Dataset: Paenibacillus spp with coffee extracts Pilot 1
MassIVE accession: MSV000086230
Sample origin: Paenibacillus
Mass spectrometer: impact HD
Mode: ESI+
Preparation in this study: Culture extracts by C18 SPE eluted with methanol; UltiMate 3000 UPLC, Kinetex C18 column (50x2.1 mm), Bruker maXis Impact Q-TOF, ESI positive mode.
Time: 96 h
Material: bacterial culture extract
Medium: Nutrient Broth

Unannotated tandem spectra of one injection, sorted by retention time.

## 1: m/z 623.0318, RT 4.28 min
331.942 | 145
393.962 | 263
413.969 | 173
415.965 | 132
455.982 | 217
475.989 | 244
477.984 | 372
540.003 | 1000
558.015 | 332
623.031 | 806

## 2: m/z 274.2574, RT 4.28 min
91.015 | 86
98.938 | 248
105.034 | 105
106.049 | 117
110.036 | 148
191.061 | 241
230.225 | 80
233.112 | 90
256.244 | 254
274.257 | 1000

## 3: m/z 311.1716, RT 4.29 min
98.937 | 112
110.035 | 99
111.009 | 167
120.047 | 102
153.026 | 225
181.096 | 101
191.082 | 178
209.095 | 1000
210.099 | 103
237.093 | 125

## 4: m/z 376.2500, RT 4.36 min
208.122 | 62
209.107 | 229
218.107 | 118
275.159 | 156
292.187 | 330
293.172 | 206
294.175 | 41
302.172 | 392
303.175 | 94
376.249 | 1000

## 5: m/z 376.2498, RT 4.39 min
125.038 | 60
208.122 | 88
209.106 | 338
218.107 | 135
275.159 | 185
292.187 | 402
293.172 | 219
302.172 | 455
303.175 | 96
376.249 | 1000

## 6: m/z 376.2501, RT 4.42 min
208.123 | 86
209.106 | 304
218.108 | 131
275.159 | 185
292.187 | 423
293.173 | 220
294.174 | 51
302.172 | 491
303.174 | 104
376.249 | 1000

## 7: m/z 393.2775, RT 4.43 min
120.047 | 48
209.106 | 103
275.161 | 42
292.186 | 142
293.173 | 79
302.172 | 203
376.249 | 1000
377.253 | 303

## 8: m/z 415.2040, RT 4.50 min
91.016 | 48
107.050 | 89
119.052 | 1000
120.056 | 115
135.049 | 120

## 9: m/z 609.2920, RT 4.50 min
107.050 | 45
119.052 | 567
120.055 | 66
135.049 | 249
138.035 | 74
195.064 | 1000
196.067 | 129
437.187 | 73

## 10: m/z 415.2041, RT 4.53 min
91.016 | 52
107.050 | 109
119.052 | 1000
120.055 | 144
135.049 | 129

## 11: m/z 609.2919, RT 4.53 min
107.049 | 51
119.052 | 620
120.056 | 63
135.049 | 206
138.035 | 65
195.064 | 1000
196.068 | 130
437.185 | 86

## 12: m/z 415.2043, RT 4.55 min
84.040 | 46
91.016 | 72
98.939 | 40
107.051 | 103
119.052 | 1000
120.054 | 113
129.071 | 70
135.049 | 120
371.198 | 46
412.252 | 56

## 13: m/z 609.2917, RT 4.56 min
119.053 | 665
120.051 | 117
129.022 | 96
135.049 | 291
136.052 | 67
155.054 | 70
195.064 | 1000
196.066 | 123
222.945 | 73
437.186 | 165

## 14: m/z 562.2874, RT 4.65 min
110.037 | 66
120.046 | 63
136.050 | 61
138.038 | 50
171.083 | 59
195.061 | 115
222.945 | 45
340.162 | 45
354.900 | 70
562.288 | 1000

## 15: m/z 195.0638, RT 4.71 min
83.020 | 92
109.004 | 48
110.036 | 259
123.010 | 176
138.035 | 1000
139.038 | 54
195.064 | 260

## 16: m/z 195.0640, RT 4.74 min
83.020 | 84
109.004 | 53
110.036 | 248
123.009 | 153
138.035 | 1000
195.064 | 295

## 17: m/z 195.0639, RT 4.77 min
83.020 | 60
109.004 | 41
110.036 | 275
123.010 | 161
138.035 | 1000
195.064 | 240

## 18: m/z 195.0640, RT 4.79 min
83.020 | 92
109.005 | 48
110.036 | 236
123.010 | 149
138.035 | 1000
195.064 | 232

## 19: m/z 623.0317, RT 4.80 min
331.941 | 147
393.961 | 239
413.970 | 155
415.965 | 156
455.982 | 215
475.989 | 238
477.985 | 403
540.003 | 1000
558.014 | 327
623.032 | 845

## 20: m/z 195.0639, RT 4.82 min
83.020 | 65
109.004 | 52
110.036 | 263
123.009 | 155
138.035 | 1000
139.038 | 41
195.064 | 230

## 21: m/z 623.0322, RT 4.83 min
331.941 | 116
393.962 | 223
413.969 | 161
415.964 | 147
455.982 | 191
475.988 | 204
477.985 | 365
540.004 | 1000
558.015 | 330
623.032 | 858

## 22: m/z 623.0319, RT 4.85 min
331.942 | 136
393.962 | 265
413.970 | 165
415.964 | 141
455.980 | 217
475.988 | 244
477.984 | 410
540.003 | 1000
558.014 | 334
623.031 | 761

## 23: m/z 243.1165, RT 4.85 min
98.938 | 1000
99.942 | 47
116.953 | 332
120.047 | 76
134.965 | 244
152.979 | 44
154.047 | 57

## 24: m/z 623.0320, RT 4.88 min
331.943 | 142
393.962 | 277
413.969 | 149
415.964 | 161
455.982 | 194
475.990 | 262
477.984 | 404
540.003 | 1000
558.014 | 335
623.031 | 840

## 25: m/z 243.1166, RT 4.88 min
70.021 | 42
98.938 | 1000
116.952 | 315
120.048 | 74
124.051 | 40
134.965 | 138
152.977 | 52
154.045 | 72

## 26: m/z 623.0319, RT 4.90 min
331.943 | 152
393.962 | 259
413.970 | 191
415.965 | 156
455.983 | 208
475.990 | 284
477.985 | 404
540.004 | 1000
558.015 | 330
623.031 | 779

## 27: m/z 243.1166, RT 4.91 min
71.909 | 43
98.938 | 1000
99.941 | 44
116.952 | 320
120.047 | 120
124.055 | 51
134.965 | 147
152.979 | 41
154.046 | 58

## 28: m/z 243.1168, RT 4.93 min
98.938 | 1000
102.932 | 49
103.018 | 65
116.953 | 363
120.047 | 138
134.965 | 194
152.980 | 48
154.044 | 67
243.116 | 52

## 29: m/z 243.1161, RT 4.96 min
98.023 | 77
98.938 | 1000
116.952 | 417
120.047 | 109
134.965 | 214
139.972 | 60
152.978 | 78
154.046 | 92

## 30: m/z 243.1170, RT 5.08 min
98.938 | 1000
99.943 | 60
103.020 | 46
116.953 | 611
120.047 | 49
124.054 | 91
134.968 | 48
152.979 | 138
154.046 | 144
